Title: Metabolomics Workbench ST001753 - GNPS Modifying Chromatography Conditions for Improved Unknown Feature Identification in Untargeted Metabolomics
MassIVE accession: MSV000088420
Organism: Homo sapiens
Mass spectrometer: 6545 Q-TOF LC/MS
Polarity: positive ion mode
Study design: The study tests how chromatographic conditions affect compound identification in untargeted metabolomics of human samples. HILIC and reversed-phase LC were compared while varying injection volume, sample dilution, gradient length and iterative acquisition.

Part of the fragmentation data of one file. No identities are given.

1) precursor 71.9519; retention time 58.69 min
mass=42.034; rel_int=34 / mass=43.018; rel_int=8 / mass=44.013; rel_int=4 / mass=44.050; rel_int=28 / mass=55.055; rel_int=17 / mass=55.934; rel_int=6 / mass=55.957; rel_int=23 / mass=56.049; rel_int=11 / mass=57.058; rel_int=14 / mass=71.952; rel_int=100.

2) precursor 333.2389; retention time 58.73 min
mass=57.070; rel_int=76 / mass=69.069; rel_int=83 / mass=81.070; rel_int=88 / mass=85.066; rel_int=86 / mass=105.069; rel_int=74 / mass=117.068; rel_int=85 / mass=119.085; rel_int=82 / mass=185.130; rel_int=100 / mass=241.193; rel_int=84 / mass=301.214; rel_int=92.

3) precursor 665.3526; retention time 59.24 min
mass=261.255; rel_int=4 / mass=385.198; rel_int=6 / mass=386.205; rel_int=4 / mass=429.190; rel_int=4 / mass=471.200; rel_int=4 / mass=489.211; rel_int=24 / mass=489.269; rel_int=4 / mass=489.318; rel_int=100 / mass=490.322; rel_int=10 / mass=665.349; rel_int=90.

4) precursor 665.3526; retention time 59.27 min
mass=44.049; rel_int=6 / mass=128.963; rel_int=6 / mass=357.720; rel_int=6 / mass=383.178; rel_int=7 / mass=385.201; rel_int=7 / mass=429.199; rel_int=5 / mass=489.212; rel_int=16 / mass=489.316; rel_int=100 / mass=490.322; rel_int=9 / mass=665.347; rel_int=81.

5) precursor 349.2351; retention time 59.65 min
mass=43.018; rel_int=55 / mass=69.070; rel_int=42 / mass=83.084; rel_int=51 / mass=91.055; rel_int=100 / mass=121.100; rel_int=53 / mass=173.094; rel_int=80 / mass=189.152; rel_int=45 / mass=203.106; rel_int=73 / mass=299.200; rel_int=50 / mass=305.214; rel_int=43.

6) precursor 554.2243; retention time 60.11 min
mass=119.048; rel_int=2 / mass=184.073; rel_int=8 / mass=229.070; rel_int=3 / mass=379.284; rel_int=3 / mass=518.200; rel_int=100 / mass=519.206; rel_int=9 / mass=522.270; rel_int=4 / mass=536.211; rel_int=71 / mass=537.211; rel_int=6 / mass=554.223; rel_int=35.

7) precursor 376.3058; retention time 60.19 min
mass=45.041; rel_int=31 / mass=83.094; rel_int=22 / mass=89.069; rel_int=35 / mass=95.094; rel_int=43 / mass=109.110; rel_int=24 / mass=121.110; rel_int=22 / mass=135.126; rel_int=100 / mass=149.141; rel_int=17 / mass=151.105; rel_int=36 / mass=153.136; rel_int=25.

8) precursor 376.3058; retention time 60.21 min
mass=45.041; rel_int=33 / mass=83.094; rel_int=19 / mass=89.068; rel_int=31 / mass=95.094; rel_int=40 / mass=107.095; rel_int=19 / mass=109.110; rel_int=19 / mass=121.111; rel_int=22 / mass=135.126; rel_int=100 / mass=151.105; rel_int=35 / mass=153.136; rel_int=25.

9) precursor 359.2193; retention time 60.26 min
mass=85.085; rel_int=8 / mass=123.102; rel_int=8 / mass=143.108; rel_int=8 / mass=173.153; rel_int=15 / mass=203.127; rel_int=8 / mass=229.104; rel_int=9 / mass=301.200; rel_int=8 / mass=323.217; rel_int=23 / mass=341.229; rel_int=100 / mass=342.235; rel_int=9.

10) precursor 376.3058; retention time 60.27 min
mass=45.050; rel_int=25 / mass=83.105; rel_int=20 / mass=89.080; rel_int=37 / mass=95.106; rel_int=38 / mass=109.122; rel_int=23 / mass=121.123; rel_int=20 / mass=135.138; rel_int=100 / mass=151.118; rel_int=36 / mass=153.149; rel_int=23 / mass=191.201; rel_int=18.

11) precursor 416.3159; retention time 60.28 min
mass=76.059; rel_int=100 / mass=85.084; rel_int=17 / mass=119.107; rel_int=9 / mass=149.153; rel_int=7 / mass=187.168; rel_int=9 / mass=213.185; rel_int=11 / mass=215.202; rel_int=7 / mass=220.012; rel_int=13 / mass=323.294; rel_int=42 / mass=341.305; rel_int=16.

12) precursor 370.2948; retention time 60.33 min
mass=57.087; rel_int=3 / mass=69.089; rel_int=2 / mass=81.088; rel_int=3 / mass=83.104; rel_int=3 / mass=85.048; rel_int=100 / mass=109.121; rel_int=3 / mass=144.124; rel_int=3 / mass=209.211; rel_int=16 / mass=227.222; rel_int=8 / mass=311.242; rel_int=12.

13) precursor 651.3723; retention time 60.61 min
mass=43.018; rel_int=3 / mass=57.034; rel_int=2 / mass=208.029; rel_int=3 / mass=299.098; rel_int=2 / mass=475.337; rel_int=67 / mass=476.341; rel_int=6 / mass=551.195; rel_int=7 / mass=552.188; rel_int=2 / mass=606.210; rel_int=2 / mass=651.371; rel_int=100.

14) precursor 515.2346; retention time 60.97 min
mass=217.029; rel_int=11 / mass=338.155; rel_int=8 / mass=339.247; rel_int=11 / mass=339.285; rel_int=38 / mass=340.288; rel_int=3 / mass=380.200; rel_int=100 / mass=381.203; rel_int=12 / mass=406.179; rel_int=18 / mass=407.183; rel_int=3 / mass=515.235; rel_int=19.

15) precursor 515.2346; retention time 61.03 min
mass=104.106; rel_int=8 / mass=217.029; rel_int=9 / mass=338.150; rel_int=9 / mass=339.251; rel_int=100 / mass=339.283; rel_int=51 / mass=340.252; rel_int=8 / mass=380.201; rel_int=89 / mass=381.205; rel_int=17 / mass=406.177; rel_int=24 / mass=515.230; rel_int=23.

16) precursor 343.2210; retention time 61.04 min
mass=71.050; rel_int=20 / mass=93.000; rel_int=30 / mass=119.084; rel_int=27 / mass=121.100; rel_int=26 / mass=143.084; rel_int=45 / mass=145.101; rel_int=35 / mass=169.099; rel_int=22 / mass=299.196; rel_int=27 / mass=325.220; rel_int=29 / mass=343.223; rel_int=100.

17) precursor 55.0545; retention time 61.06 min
mass=53.039; rel_int=100 / mass=53.145; rel_int=7.

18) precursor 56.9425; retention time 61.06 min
mass=40.027; rel_int=14 / mass=41.029; rel_int=11 / mass=56.941; rel_int=100.

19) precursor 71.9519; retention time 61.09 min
mass=44.050; rel_int=16 / mass=55.054; rel_int=22 / mass=55.084; rel_int=1 / mass=55.934; rel_int=1 / mass=55.957; rel_int=9 / mass=56.048; rel_int=2 / mass=57.058; rel_int=27 / mass=57.421; rel_int=2 / mass=71.952; rel_int=100.

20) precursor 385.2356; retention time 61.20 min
mass=70.073; rel_int=31 / mass=91.054; rel_int=22 / mass=95.085; rel_int=21 / mass=97.065; rel_int=27 / mass=99.043; rel_int=20 / mass=101.060; rel_int=19 / mass=119.086; rel_int=27 / mass=125.093; rel_int=19 / mass=133.099; rel_int=30 / mass=385.231; rel_int=100.

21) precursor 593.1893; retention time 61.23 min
mass=325.145; rel_int=12 / mass=371.150; rel_int=22 / mass=385.169; rel_int=13 / mass=431.171; rel_int=70 / mass=459.166; rel_int=21 / mass=467.171; rel_int=11 / mass=471.164; rel_int=10 / mass=487.161; rel_int=100 / mass=529.173; rel_int=9 / mass=547.182; rel_int=40.

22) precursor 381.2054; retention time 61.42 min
mass=101.059; rel_int=19 / mass=109.101; rel_int=34 / mass=123.117; rel_int=26 / mass=135.119; rel_int=27 / mass=205.118; rel_int=20 / mass=247.094; rel_int=23 / mass=291.047; rel_int=19 / mass=319.250; rel_int=18 / mass=327.229; rel_int=34 / mass=381.204; rel_int=100.

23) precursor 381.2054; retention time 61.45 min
mass=71.086; rel_int=30 / mass=81.069; rel_int=39 / mass=85.027; rel_int=24 / mass=131.086; rel_int=27 / mass=133.102; rel_int=35 / mass=135.115; rel_int=27 / mass=137.059; rel_int=23 / mass=205.010; rel_int=25 / mass=265.126; rel_int=23 / mass=381.206; rel_int=100.

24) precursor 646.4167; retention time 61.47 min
mass=81.069; rel_int=4 / mass=104.051; rel_int=4 / mass=159.116; rel_int=4 / mass=399.325; rel_int=63 / mass=400.325; rel_int=12 / mass=417.332; rel_int=100 / mass=418.341; rel_int=19 / mass=435.345; rel_int=9 / mass=557.346; rel_int=8 / mass=575.359; rel_int=15.

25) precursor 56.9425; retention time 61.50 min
mass=42.035; rel_int=6 / mass=56.941; rel_int=100.

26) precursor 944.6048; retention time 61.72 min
mass=414.300; rel_int=4 / mass=415.303; rel_int=5 / mass=432.308; rel_int=6 / mass=472.305; rel_int=6 / mass=473.302; rel_int=3 / mass=494.285; rel_int=73 / mass=495.290; rel_int=100 / mass=496.293; rel_int=4 / mass=926.598; rel_int=3 / mass=944.604; rel_int=58.

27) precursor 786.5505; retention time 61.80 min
mass=337.233; rel_int=36 / mass=472.302; rel_int=100 / mass=473.303; rel_int=14.

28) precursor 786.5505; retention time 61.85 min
mass=104.104; rel_int=4 / mass=337.233; rel_int=30 / mass=337.714; rel_int=5 / mass=384.087; rel_int=4 / mass=450.165; rel_int=3 / mass=472.302; rel_int=100 / mass=473.306; rel_int=15 / mass=544.645; rel_int=2 / mass=737.105; rel_int=3 / mass=769.207; rel_int=4.

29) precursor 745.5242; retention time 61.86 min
mass=151.068; rel_int=6 / mass=304.232; rel_int=5 / mass=327.171; rel_int=8 / mass=337.143; rel_int=23 / mass=337.232; rel_int=100 / mass=338.235; rel_int=14 / mass=431.274; rel_int=8 / mass=527.743; rel_int=7 / mass=552.240; rel_int=5 / mass=718.713; rel_int=6.

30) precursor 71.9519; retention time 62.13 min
mass=41.039; rel_int=14 / mass=42.035; rel_int=21 / mass=44.050; rel_int=100 / mass=53.038; rel_int=14 / mass=55.054; rel_int=35 / mass=55.935; rel_int=17 / mass=55.958; rel_int=11 / mass=57.058; rel_int=12 / mass=58.068; rel_int=18 / mass=71.953; rel_int=65.

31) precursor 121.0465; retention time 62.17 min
mass=43.033; rel_int=3 / mass=52.023; rel_int=2 / mass=55.058; rel_int=5 / mass=64.982; rel_int=3 / mass=65.043; rel_int=100 / mass=67.033; rel_int=12 / mass=77.042; rel_int=5 / mass=91.058; rel_int=3 / mass=93.038; rel_int=16 / mass=94.044; rel_int=40.

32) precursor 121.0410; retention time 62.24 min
mass=43.037; rel_int=3 / mass=52.027; rel_int=7 / mass=55.062; rel_int=4 / mass=65.047; rel_int=100 / mass=67.038; rel_int=16 / mass=77.047; rel_int=4 / mass=79.063; rel_int=4 / mass=93.043; rel_int=15 / mass=94.050; rel_int=35 / mass=121.037; rel_int=8.

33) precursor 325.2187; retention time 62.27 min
mass=79.060; rel_int=66 / mass=91.060; rel_int=80 / mass=93.076; rel_int=66 / mass=121.108; rel_int=100 / mass=143.089; rel_int=70 / mass=165.132; rel_int=72 / mass=183.123; rel_int=70 / mass=211.154; rel_int=65 / mass=265.201; rel_int=89 / mass=307.248; rel_int=87.

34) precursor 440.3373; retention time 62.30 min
mass=60.083; rel_int=20 / mass=67.056; rel_int=3 / mass=81.071; rel_int=5 / mass=85.030; rel_int=55 / mass=95.088; rel_int=5 / mass=135.119; rel_int=5 / mass=137.132; rel_int=4 / mass=144.102; rel_int=3 / mass=145.051; rel_int=11 / mass=440.337; rel_int=100.

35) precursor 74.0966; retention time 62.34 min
mass=42.035; rel_int=12 / mass=44.050; rel_int=47 / mass=45.057; rel_int=17 / mass=46.066; rel_int=100 / mass=55.019; rel_int=5 / mass=56.933; rel_int=2 / mass=57.934; rel_int=5 / mass=74.096; rel_int=44.

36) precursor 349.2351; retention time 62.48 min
mass=83.085; rel_int=14 / mass=95.048; rel_int=10 / mass=95.086; rel_int=12 / mass=97.063; rel_int=11 / mass=97.101; rel_int=16 / mass=149.023; rel_int=12 / mass=203.106; rel_int=10 / mass=305.083; rel_int=10 / mass=334.100; rel_int=10 / mass=349.236; rel_int=100.

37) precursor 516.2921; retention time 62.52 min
mass=44.050; rel_int=7 / mass=81.070; rel_int=4 / mass=158.910; rel_int=4 / mass=219.173; rel_int=100 / mass=220.176; rel_int=6 / mass=262.218; rel_int=11 / mass=339.250; rel_int=16 / mass=340.251; rel_int=23 / mass=455.214; rel_int=4 / mass=516.295; rel_int=10.

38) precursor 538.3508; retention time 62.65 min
mass=104.110; rel_int=96 / mass=184.075; rel_int=100 / mass=185.078; rel_int=6 / mass=344.178; rel_int=22 / mass=363.186; rel_int=7 / mass=363.292; rel_int=10 / mass=502.326; rel_int=7 / mass=520.341; rel_int=58 / mass=521.348; rel_int=7 / mass=538.351; rel_int=89.

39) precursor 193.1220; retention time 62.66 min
mass=81.036; rel_int=10 / mass=91.059; rel_int=11 / mass=95.052; rel_int=9 / mass=105.072; rel_int=9 / mass=107.088; rel_int=10 / mass=109.104; rel_int=10 / mass=119.088; rel_int=16 / mass=123.047; rel_int=96 / mass=123.084; rel_int=10 / mass=193.124; rel_int=100.

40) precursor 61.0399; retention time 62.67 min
mass=43.035; rel_int=9 / mass=44.020; rel_int=100.

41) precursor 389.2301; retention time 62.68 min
mass=161.102; rel_int=60 / mass=205.128; rel_int=76 / mass=207.102; rel_int=81 / mass=209.087; rel_int=84 / mass=215.147; rel_int=100 / mass=256.225; rel_int=81 / mass=292.890; rel_int=58 / mass=329.108; rel_int=73 / mass=329.253; rel_int=71 / mass=357.214; rel_int=74.

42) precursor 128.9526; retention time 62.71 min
mass=51.948; rel_int=6 / mass=52.956; rel_int=10 / mass=55.942; rel_int=100 / mass=56.950; rel_int=2 / mass=59.938; rel_int=10 / mass=68.945; rel_int=2 / mass=72.946; rel_int=13 / mass=96.947; rel_int=2 / mass=96.970; rel_int=14 / mass=127.064; rel_int=2.

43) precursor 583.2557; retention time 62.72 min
mass=86.105; rel_int=5 / mass=104.116; rel_int=49 / mass=105.119; rel_int=7 / mass=184.082; rel_int=24 / mass=297.132; rel_int=7 / mass=523.249; rel_int=8 / mass=524.252; rel_int=33 / mass=566.234; rel_int=13 / mass=566.329; rel_int=18 / mass=583.258; rel_int=100.

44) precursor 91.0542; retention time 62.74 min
mass=41.054; rel_int=9 / mass=51.040; rel_int=5 / mass=63.041; rel_int=8 / mass=65.057; rel_int=100.

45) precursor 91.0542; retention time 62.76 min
mass=41.054; rel_int=8 / mass=46.985; rel_int=1 / mass=51.040; rel_int=7 / mass=62.033; rel_int=1 / mass=63.041; rel_int=10 / mass=65.057; rel_int=100.

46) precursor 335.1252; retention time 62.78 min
mass=43.025; rel_int=71 / mass=81.078; rel_int=68 / mass=95.093; rel_int=100 / mass=119.093; rel_int=62 / mass=131.094; rel_int=46 / mass=149.142; rel_int=38 / mass=171.123; rel_int=38 / mass=189.171; rel_int=55 / mass=253.096; rel_int=56 / mass=289.222; rel_int=40.

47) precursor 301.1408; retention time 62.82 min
mass=55.059; rel_int=67 / mass=67.060; rel_int=89 / mass=69.075; rel_int=72 / mass=81.075; rel_int=66 / mass=93.075; rel_int=99 / mass=105.075; rel_int=73 / mass=117.075; rel_int=89 / mass=131.091; rel_int=100 / mass=143.091; rel_int=82 / mass=157.106; rel_int=73.

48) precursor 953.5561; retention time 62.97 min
mass=468.217; rel_int=3 / mass=472.308; rel_int=2 / mass=486.229; rel_int=7 / mass=504.242; rel_int=28 / mass=504.321; rel_int=1 / mass=505.271; rel_int=5 / mass=728.900; rel_int=1 / mass=927.512; rel_int=1 / mass=935.534; rel_int=2 / mass=953.556; rel_int=100.

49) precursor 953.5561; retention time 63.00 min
mass=468.212; rel_int=3 / mass=486.229; rel_int=3 / mass=504.240; rel_int=31 / mass=505.245; rel_int=3 / mass=505.272; rel_int=5 / mass=861.372; rel_int=3 / mass=919.556; rel_int=3 / mass=935.539; rel_int=3 / mass=942.825; rel_int=3 / mass=953.551; rel_int=100.

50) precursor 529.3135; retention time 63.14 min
mass=44.050; rel_int=13 / mass=219.174; rel_int=100 / mass=220.177; rel_int=97 / mass=221.177; rel_int=4 / mass=237.145; rel_int=3 / mass=297.241; rel_int=6 / mass=310.141; rel_int=5 / mass=353.262; rel_int=9 / mass=353.300; rel_int=24 / mass=458.343; rel_int=6.

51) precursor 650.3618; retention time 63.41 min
mass=67.056; rel_int=4 / mass=177.042; rel_int=2 / mass=262.165; rel_int=2 / mass=320.071; rel_int=3 / mass=340.249; rel_int=2 / mass=426.292; rel_int=2 / mass=473.322; rel_int=8 / mass=474.326; rel_int=38 / mass=475.334; rel_int=4 / mass=650.358; rel_int=100.

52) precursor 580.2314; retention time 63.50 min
mass=225.103; rel_int=9 / mass=251.116; rel_int=10 / mass=267.112; rel_int=18 / mass=285.125; rel_int=14 / mass=507.207; rel_int=5 / mass=508.211; rel_int=37 / mass=521.211; rel_int=7 / mass=565.205; rel_int=8 / mass=566.211; rel_int=10 / mass=580.228; rel_int=100.

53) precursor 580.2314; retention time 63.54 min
mass=285.123; rel_int=7 / mass=295.100; rel_int=5 / mass=312.140; rel_int=9 / mass=367.142; rel_int=5 / mass=507.199; rel_int=11 / mass=508.209; rel_int=32 / mass=521.221; rel_int=12 / mass=565.217; rel_int=5 / mass=566.218; rel_int=8 / mass=580.232; rel_int=100.

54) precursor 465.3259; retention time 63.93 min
mass=104.107; rel_int=31 / mass=127.042; rel_int=7 / mass=150.100; rel_int=6 / mass=175.109; rel_int=6 / mass=184.071; rel_int=67 / mass=252.102; rel_int=6 / mass=284.181; rel_int=6 / mass=447.319; rel_int=27 / mass=449.287; rel_int=8 / mass=465.327; rel_int=100.

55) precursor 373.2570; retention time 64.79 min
mass=95.085; rel_int=10 / mass=121.099; rel_int=9 / mass=133.100; rel_int=9 / mass=147.116; rel_int=12 / mass=199.146; rel_int=9 / mass=213.163; rel_int=11 / mass=261.184; rel_int=10 / mass=319.239; rel_int=15 / mass=337.252; rel_int=54 / mass=355.262; rel_int=100.

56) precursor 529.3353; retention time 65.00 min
mass=74.096; rel_int=2 / mass=104.106; rel_int=3 / mass=221.150; rel_int=2 / mass=251.094; rel_int=1 / mass=317.253; rel_int=1 / mass=353.300; rel_int=100 / mass=353.364; rel_int=2 / mass=354.304; rel_int=13 / mass=395.303; rel_int=2 / mass=529.335; rel_int=43.

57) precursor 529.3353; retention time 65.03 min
mass=104.106; rel_int=2 / mass=315.045; rel_int=2 / mass=325.113; rel_int=2 / mass=335.203; rel_int=3 / mass=353.177; rel_int=3 / mass=353.301; rel_int=100 / mass=354.305; rel_int=5 / mass=467.199; rel_int=2 / mass=511.192; rel_int=2 / mass=529.334; rel_int=38.

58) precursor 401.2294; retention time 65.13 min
mass=81.071; rel_int=6 / mass=109.101; rel_int=12 / mass=119.048; rel_int=15 / mass=133.057; rel_int=6 / mass=134.008; rel_int=28 / mass=134.064; rel_int=5 / mass=228.044; rel_int=18 / mass=312.179; rel_int=100 / mass=323.197; rel_int=5 / mass=355.214; rel_int=34.

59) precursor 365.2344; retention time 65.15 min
mass=43.018; rel_int=12 / mass=83.025; rel_int=12 / mass=99.042; rel_int=10 / mass=121.100; rel_int=11 / mass=137.093; rel_int=13 / mass=138.051; rel_int=15 / mass=153.127; rel_int=10 / mass=311.201; rel_int=12 / mass=347.128; rel_int=10 / mass=365.232; rel_int=100.

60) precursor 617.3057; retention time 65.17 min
mass=130.048; rel_int=27 / mass=211.019; rel_int=100 / mass=235.019; rel_int=69 / mass=332.256; rel_int=23 / mass=355.068; rel_int=25 / mass=364.227; rel_int=15 / mass=366.248; rel_int=12 / mass=467.237; rel_int=42 / mass=542.269; rel_int=34 / mass=617.302; rel_int=38.

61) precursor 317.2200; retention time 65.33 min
mass=81.071; rel_int=100 / mass=83.086; rel_int=59 / mass=93.070; rel_int=56 / mass=95.085; rel_int=72 / mass=105.068; rel_int=66 / mass=109.054; rel_int=68 / mass=121.099; rel_int=71 / mass=171.114; rel_int=64 / mass=187.110; rel_int=62 / mass=234.154; rel_int=57.

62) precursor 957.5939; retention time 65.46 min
mass=86.095; rel_int=5 / mass=431.207; rel_int=5 / mass=490.287; rel_int=53 / mass=491.286; rel_int=7 / mass=800.942; rel_int=4 / mass=903.163; rel_int=4 / mass=911.910; rel_int=5 / mass=921.401; rel_int=5 / mass=945.796; rel_int=4 / mass=957.588; rel_int=100.

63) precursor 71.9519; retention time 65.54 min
mass=41.039; rel_int=13 / mass=42.034; rel_int=30 / mass=44.050; rel_int=38 / mass=55.055; rel_int=5 / mass=55.935; rel_int=18 / mass=55.957; rel_int=11 / mass=56.048; rel_int=4 / mass=56.935; rel_int=13 / mass=57.057; rel_int=24 / mass=71.952; rel_int=100.

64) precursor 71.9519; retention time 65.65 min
mass=40.017; rel_int=1 / mass=41.040; rel_int=14 / mass=42.034; rel_int=15 / mass=44.050; rel_int=28 / mass=55.054; rel_int=20 / mass=55.934; rel_int=7 / mass=55.957; rel_int=2 / mass=56.935; rel_int=13 / mass=57.058; rel_int=24 / mass=71.952; rel_int=100.

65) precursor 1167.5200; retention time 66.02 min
mass=583.253; rel_int=85 / mass=584.250; rel_int=15 / mass=585.264; rel_int=12 / mass=1129.161; rel_int=8 / mass=1147.663; rel_int=9 / mass=1149.846; rel_int=9 / mass=1150.819; rel_int=9 / mass=1155.936; rel_int=7 / mass=1164.151; rel_int=7 / mass=1167.515; rel_int=100.

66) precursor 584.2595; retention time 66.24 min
mass=94.065; rel_int=1 / mass=144.076; rel_int=1 / mass=184.073; rel_int=3 / mass=297.121; rel_int=19 / mass=298.124; rel_int=13 / mass=299.134; rel_int=4 / mass=300.139; rel_int=1 / mass=408.307; rel_int=2 / mass=566.242; rel_int=1 / mass=584.257; rel_int=100.

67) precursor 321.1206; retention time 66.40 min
mass=59.050; rel_int=72 / mass=67.053; rel_int=75 / mass=69.068; rel_int=83 / mass=81.069; rel_int=86 / mass=93.071; rel_int=71 / mass=109.033; rel_int=67 / mass=109.066; rel_int=76 / mass=173.131; rel_int=100 / mass=221.154; rel_int=84 / mass=223.166; rel_int=69.

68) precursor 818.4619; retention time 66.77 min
mass=104.107; rel_int=100 / mass=468.309; rel_int=8 / mass=490.287; rel_int=23 / mass=508.208; rel_int=7 / mass=522.229; rel_int=26 / mass=539.228; rel_int=8 / mass=540.227; rel_int=12 / mass=800.445; rel_int=69 / mass=801.454; rel_int=6 / mass=818.459; rel_int=24.

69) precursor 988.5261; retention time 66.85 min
mass=104.107; rel_int=40 / mass=431.217; rel_int=4 / mass=468.304; rel_int=5 / mass=469.308; rel_int=3 / mass=490.290; rel_int=27 / mass=491.289; rel_int=6 / mass=625.324; rel_int=5 / mass=645.211; rel_int=4 / mass=957.589; rel_int=3 / mass=988.520; rel_int=100.

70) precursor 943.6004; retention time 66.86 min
mass=86.098; rel_int=2 / mass=104.105; rel_int=4 / mass=151.014; rel_int=2 / mass=266.093; rel_int=5 / mass=468.309; rel_int=6 / mass=490.289; rel_int=15 / mass=491.293; rel_int=11 / mass=867.575; rel_int=3 / mass=884.525; rel_int=2 / mass=943.593; rel_int=100.

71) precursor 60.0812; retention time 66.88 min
mass=42.034; rel_int=5 / mass=43.018; rel_int=3 / mass=44.051; rel_int=100 / mass=44.182; rel_int=3 / mass=44.253; rel_int=2 / mass=45.058; rel_int=23 / mass=60.081; rel_int=13.

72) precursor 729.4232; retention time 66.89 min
mass=104.107; rel_int=100 / mass=105.110; rel_int=7 / mass=184.072; rel_int=18 / mass=450.298; rel_int=8 / mass=451.300; rel_int=3 / mass=468.307; rel_int=78 / mass=469.309; rel_int=19 / mass=522.227; rel_int=6 / mass=625.326; rel_int=17 / mass=626.328; rel_int=4.

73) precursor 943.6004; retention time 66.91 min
mass=104.107; rel_int=18 / mass=184.073; rel_int=5 / mass=431.215; rel_int=4 / mass=468.306; rel_int=17 / mass=490.291; rel_int=100 / mass=491.291; rel_int=45 / mass=518.317; rel_int=23 / mass=726.915; rel_int=5 / mass=899.707; rel_int=7 / mass=943.591; rel_int=55.

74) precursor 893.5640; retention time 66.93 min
mass=104.106; rel_int=5 / mass=105.110; rel_int=2 / mass=179.097; rel_int=2 / mass=184.073; rel_int=5 / mass=420.271; rel_int=2 / mass=450.292; rel_int=5 / mass=468.306; rel_int=100 / mass=469.309; rel_int=12 / mass=490.287; rel_int=11 / mass=793.555; rel_int=2.

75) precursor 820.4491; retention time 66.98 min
mass=104.107; rel_int=17 / mass=175.110; rel_int=5 / mass=428.284; rel_int=2 / mass=431.217; rel_int=3 / mass=432.215; rel_int=2 / mass=490.287; rel_int=100 / mass=491.293; rel_int=12 / mass=506.261; rel_int=2 / mass=774.101; rel_int=2 / mass=820.443; rel_int=2.

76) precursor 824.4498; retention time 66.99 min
mass=101.061; rel_int=7 / mass=104.105; rel_int=14 / mass=105.112; rel_int=10 / mass=262.886; rel_int=8 / mass=431.214; rel_int=24 / mass=490.244; rel_int=8 / mass=490.287; rel_int=100 / mass=491.290; rel_int=12 / mass=540.300; rel_int=11 / mass=824.445; rel_int=100.

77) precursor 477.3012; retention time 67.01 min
mass=44.051; rel_int=5 / mass=67.056; rel_int=3 / mass=81.070; rel_int=7 / mass=335.256; rel_int=16 / mass=336.260; rel_int=100 / mass=410.187; rel_int=3 / mass=428.198; rel_int=5 / mass=431.246; rel_int=32 / mass=432.248; rel_int=3 / mass=459.306; rel_int=5.

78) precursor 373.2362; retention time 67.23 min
mass=57.071; rel_int=10 / mass=67.054; rel_int=10 / mass=81.070; rel_int=11 / mass=83.088; rel_int=14 / mass=85.029; rel_int=11 / mass=90.976; rel_int=16 / mass=127.077; rel_int=11 / mass=149.005; rel_int=10 / mass=159.075; rel_int=10 / mass=373.233; rel_int=100.

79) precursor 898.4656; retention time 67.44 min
mass=146.981; rel_int=3 / mass=353.194; rel_int=4 / mass=505.233; rel_int=15 / mass=506.230; rel_int=5 / mass=516.305; rel_int=23 / mass=564.304; rel_int=100 / mass=565.313; rel_int=6 / mass=566.313; rel_int=4 / mass=868.619; rel_int=6 / mass=898.463; rel_int=57.

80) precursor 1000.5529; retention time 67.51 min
mass=216.062; rel_int=2 / mass=359.257; rel_int=56 / mass=360.260; rel_int=49 / mass=361.262; rel_int=3 / mass=483.271; rel_int=2 / mass=494.321; rel_int=3 / mass=500.276; rel_int=94 / mass=501.278; rel_int=100 / mass=502.282; rel_int=5 / mass=516.307; rel_int=7.

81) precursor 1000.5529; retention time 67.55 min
mass=285.079; rel_int=2 / mass=359.256; rel_int=61 / mass=360.260; rel_int=42 / mass=494.322; rel_int=4 / mass=500.276; rel_int=92 / mass=501.278; rel_int=100 / mass=502.282; rel_int=7 / mass=516.302; rel_int=5 / mass=551.188; rel_int=2 / mass=960.519; rel_int=3.

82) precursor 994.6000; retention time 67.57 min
mass=184.073; rel_int=20 / mass=232.076; rel_int=3 / mass=457.224; rel_int=2 / mass=494.323; rel_int=100 / mass=495.325; rel_int=63 / mass=496.331; rel_int=8 / mass=516.305; rel_int=21 / mass=517.306; rel_int=5 / mass=544.238; rel_int=18 / mass=768.372; rel_int=2.

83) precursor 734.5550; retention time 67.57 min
mass=43.054; rel_int=3 / mass=184.070; rel_int=7 / mass=363.249; rel_int=69 / mass=364.248; rel_int=3 / mass=400.339; rel_int=30 / mass=422.322; rel_int=100 / mass=423.325; rel_int=13 / mass=508.791; rel_int=5 / mass=584.155; rel_int=5 / mass=604.716; rel_int=5.

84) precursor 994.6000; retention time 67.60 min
mass=184.072; rel_int=29 / mass=494.320; rel_int=100 / mass=495.327; rel_int=88 / mass=496.328; rel_int=11 / mass=514.284; rel_int=8 / mass=516.307; rel_int=40 / mass=517.303; rel_int=15 / mass=522.264; rel_int=7 / mass=544.235; rel_int=66 / mass=545.242; rel_int=10.

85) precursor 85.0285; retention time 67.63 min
mass=40.970; rel_int=100 / mass=41.039; rel_int=4 / mass=43.018; rel_int=3 / mass=44.998; rel_int=6 / mass=55.935; rel_int=31 / mass=56.942; rel_int=17 / mass=56.965; rel_int=7 / mass=57.034; rel_int=8 / mass=65.035; rel_int=2 / mass=85.028; rel_int=15.

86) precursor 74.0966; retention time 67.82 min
mass=43.019; rel_int=3 / mass=44.050; rel_int=10 / mass=44.414; rel_int=2 / mass=45.057; rel_int=6 / mass=46.029; rel_int=13 / mass=46.066; rel_int=100 / mass=56.934; rel_int=10 / mass=74.096; rel_int=32.

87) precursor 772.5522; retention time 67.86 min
mass=104.108; rel_int=2 / mass=247.242; rel_int=6 / mass=264.267; rel_int=49 / mass=265.269; rel_int=4 / mass=282.279; rel_int=4 / mass=362.244; rel_int=16 / mass=380.210; rel_int=2 / mass=380.254; rel_int=100 / mass=381.258; rel_int=8 / mass=733.151; rel_int=1.

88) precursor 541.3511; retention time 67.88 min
mass=60.081; rel_int=1 / mass=86.096; rel_int=3 / mass=104.107; rel_int=14 / mass=105.111; rel_int=5 / mass=146.981; rel_int=3 / mass=184.072; rel_int=100 / mass=365.316; rel_int=2 / mass=482.234; rel_int=4 / mass=524.306; rel_int=1.

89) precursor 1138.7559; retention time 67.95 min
mass=247.243; rel_int=2 / mass=264.267; rel_int=11 / mass=362.242; rel_int=3 / mass=380.255; rel_int=81 / mass=381.258; rel_int=4 / mass=759.503; rel_int=100 / mass=760.505; rel_int=12.

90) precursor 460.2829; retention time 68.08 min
mass=86.096; rel_int=5 / mass=104.108; rel_int=8 / mass=140.068; rel_int=6 / mass=146.980; rel_int=19 / mass=165.091; rel_int=8 / mass=166.094; rel_int=10 / mass=206.054; rel_int=100 / mass=207.057; rel_int=6 / mass=290.182; rel_int=3 / mass=401.204; rel_int=11.

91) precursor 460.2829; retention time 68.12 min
mass=100.110; rel_int=6 / mass=104.107; rel_int=18 / mass=140.066; rel_int=6 / mass=146.981; rel_int=32 / mass=165.090; rel_int=28 / mass=166.092; rel_int=11 / mass=206.054; rel_int=100 / mass=290.177; rel_int=5 / mass=291.188; rel_int=11 / mass=401.204; rel_int=12.

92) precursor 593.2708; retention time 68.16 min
mass=45.053; rel_int=4 / mass=104.108; rel_int=5 / mass=176.994; rel_int=4 / mass=265.012; rel_int=9 / mass=283.018; rel_int=17 / mass=311.259; rel_int=4 / mass=413.204; rel_int=37 / mass=532.696; rel_int=4 / mass=576.295; rel_int=4 / mass=593.270; rel_int=100.

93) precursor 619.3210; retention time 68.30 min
mass=107.993; rel_int=10 / mass=130.047; rel_int=11 / mass=211.019; rel_int=100 / mass=235.020; rel_int=60 / mass=308.122; rel_int=10 / mass=334.273; rel_int=19 / mass=441.272; rel_int=10 / mass=469.253; rel_int=26 / mass=544.284; rel_int=24 / mass=619.315; rel_int=14.

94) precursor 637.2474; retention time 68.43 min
mass=104.107; rel_int=20 / mass=250.998; rel_int=21 / mass=277.014; rel_int=34 / mass=278.995; rel_int=50 / mass=307.025; rel_int=100 / mass=322.012; rel_int=21 / mass=353.030; rel_int=53 / mass=535.214; rel_int=34 / mass=591.236; rel_int=41 / mass=637.244; rel_int=97.

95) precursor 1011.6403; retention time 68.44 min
mass=104.107; rel_int=28 / mass=184.073; rel_int=13 / mass=494.325; rel_int=14 / mass=512.328; rel_int=8 / mass=518.322; rel_int=20 / mass=540.303; rel_int=4 / mass=542.325; rel_int=19 / mass=564.304; rel_int=37 / mass=565.303; rel_int=10 / mass=1011.638; rel_int=100.

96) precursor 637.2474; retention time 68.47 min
mass=86.098; rel_int=37 / mass=104.107; rel_int=12 / mass=235.000; rel_int=13 / mass=277.018; rel_int=11 / mass=278.994; rel_int=24 / mass=307.025; rel_int=100 / mass=322.015; rel_int=22 / mass=353.032; rel_int=54 / mass=535.210; rel_int=11 / mass=637.245; rel_int=58.

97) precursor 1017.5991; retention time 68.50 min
mass=104.107; rel_int=12 / mass=184.072; rel_int=7 / mass=500.310; rel_int=2 / mass=518.322; rel_int=100 / mass=519.324; rel_int=8 / mass=540.304; rel_int=6 / mass=542.321; rel_int=99 / mass=543.325; rel_int=8 / mass=564.305; rel_int=19 / mass=565.308; rel_int=30.

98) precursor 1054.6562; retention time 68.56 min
mass=104.107; rel_int=15 / mass=105.108; rel_int=4 / mass=504.303; rel_int=5 / mass=512.328; rel_int=4 / mass=534.315; rel_int=20 / mass=535.313; rel_int=4 / mass=540.305; rel_int=4 / mass=542.323; rel_int=16 / mass=543.323; rel_int=17 / mass=1054.651; rel_int=100.

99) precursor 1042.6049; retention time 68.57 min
mass=104.107; rel_int=46 / mass=184.069; rel_int=8 / mass=512.333; rel_int=12 / mass=516.299; rel_int=9 / mass=534.316; rel_int=47 / mass=535.321; rel_int=12 / mass=540.291; rel_int=8 / mass=542.322; rel_int=95 / mass=543.323; rel_int=100 / mass=564.304; rel_int=68.

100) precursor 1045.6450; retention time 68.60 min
mass=104.107; rel_int=20 / mass=475.238; rel_int=5 / mass=504.302; rel_int=4 / mass=534.314; rel_int=37 / mass=535.316; rel_int=7 / mass=540.298; rel_int=5 / mass=564.303; rel_int=8 / mass=565.300; rel_int=3 / mass=963.656; rel_int=2 / mass=1045.638; rel_int=100.
